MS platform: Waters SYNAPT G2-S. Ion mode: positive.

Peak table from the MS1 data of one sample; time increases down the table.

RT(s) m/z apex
226 102.055 8.3e2
226 235.066 7.6e2
226 109.076 5.5e2
226 455.167 4.5e2
228 138.102 9.3e2
228 335.109 7.6e2
228 155.045 5.1e2
228 119.087 4.4e2
229 209.055 1.4e3
229 267.058 1.2e3
229 167.070 7.4e2
229 423.162 7.1e2
229 191.045 7.0e2
229 132.044 7.0e2
229 114.102 4.7e2
229 179.045 4.0e2
229 160.097 3.8e2
229 343.044 3.8e2
230 188.034 1.9e3
230 433.110 1.6e3
230 327.067 1.3e3
230 177.164 1.1e3
230 137.059 6.7e2
230 257.196 4.9e2
230 427.171 4.6e2
230 179.070 4.5e2
231 201.065 1.1e3
231 399.120 6.8e2
231 103.054 6.5e2
231 114.091 5.5e2
231 268.298 4.9e2
232 160.039 1.8e3
232 411.192 7.5e2
232 244.079 7.0e2
232 415.098 6.2e2
232 399.125 6.1e2
232 137.071 4.8e2
233 463.991 1.0e3
233 245.091 8.7e2
233 175.086 8.0e2
